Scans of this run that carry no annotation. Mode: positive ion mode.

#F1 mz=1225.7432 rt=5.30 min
602.3502 (100), 646.3756 (27), 603.3535 (18), 647.3786 (5), 616.3652 (4), 574.3563 (3), 645.3637 (2), 632.3604 (2), 628.3646 (2), 618.3103 (2)

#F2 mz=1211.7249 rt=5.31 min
602.3501 (100), 632.3597 (96), 603.3533 (19), 633.3626 (17), 614.3494 (6), 604.3620 (4), 574.3557 (3), 615.3511 (1)

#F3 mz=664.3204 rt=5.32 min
618.3152 (100), 619.3179 (19), 405.2161 (19), 423.2271 (15), 433.2107 (11), 537.2949 (10), 519.2843 (8), 462.2379 (8), 576.3042 (5), 480.2478 (4)

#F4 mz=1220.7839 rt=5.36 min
580.3687 (100), 439.2902 (42), 194.1172 (38), 552.3746 (29), 467.2849 (25), 624.3940 (22), 368.2534 (15), 581.3715 (13), 86.0962 (11), 606.3839 (10)

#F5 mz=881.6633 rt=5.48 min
288.2889 (100), 594.3845 (13), 289.2924 (10), 106.0860 (7), 453.3059 (5), 481.3007 (5), 114.0547 (5), 194.1172 (5), 595.3871 (3), 88.0755 (2)

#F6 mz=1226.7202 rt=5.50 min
632.3394 (100), 633.3425 (48), 634.3414 (10), 602.3515 (1)

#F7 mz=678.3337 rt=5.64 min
632.3310 (100), 633.3340 (21), 437.2430 (15), 419.2314 (13), 476.2521 (9), 447.2271 (9), 326.1380 (6), 551.3113 (6), 590.3203 (6), 533.2995 (5)

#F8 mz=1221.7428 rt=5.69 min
616.3656 (100), 628.3656 (70), 595.3873 (15), 617.3687 (14), 194.1172 (14), 596.3898 (10), 629.3689 (9), 594.3842 (9), 114.0547 (8), 609.4021 (8)

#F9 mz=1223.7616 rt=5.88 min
616.3652 (100), 630.3804 (74), 617.3682 (15), 631.3835 (12), 609.4024 (6), 610.4048 (4), 608.3999 (4), 194.1171 (4), 597.4026 (3), 454.3087 (3)

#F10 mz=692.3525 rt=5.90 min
646.3464 (100), 647.3495 (23), 340.1531 (11), 490.2664 (8), 508.2724 (7), 604.3367 (6), 368.1479 (3), 358.1647 (3), 434.1944 (3), 518.2631 (3)

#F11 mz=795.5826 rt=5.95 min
318.2993 (100), 60.0445 (65), 300.2889 (21), 306.2784 (20), 282.2785 (18), 319.3027 (11), 270.2789 (2), 307.2817 (2), 301.2921 (2), 283.2825 (2)

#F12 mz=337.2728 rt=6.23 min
81.0697 (100), 95.0853 (89), 67.0542 (77), 69.0698 (58), 109.1010 (46), 83.0854 (40), 93.0697 (31), 55.0545 (30), 57.0337 (24), 107.0854 (23)

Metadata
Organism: Alternaria
Acquired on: Q Exactive
Preparation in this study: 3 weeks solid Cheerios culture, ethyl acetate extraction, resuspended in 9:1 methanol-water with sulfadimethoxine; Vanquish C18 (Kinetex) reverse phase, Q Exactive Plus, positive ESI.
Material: fungal culture extract
Extract: ethyl acetate
Time: 3 weeks
Method: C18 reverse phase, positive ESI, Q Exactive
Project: Chemical and Genetic Fungal Diversity
Accession: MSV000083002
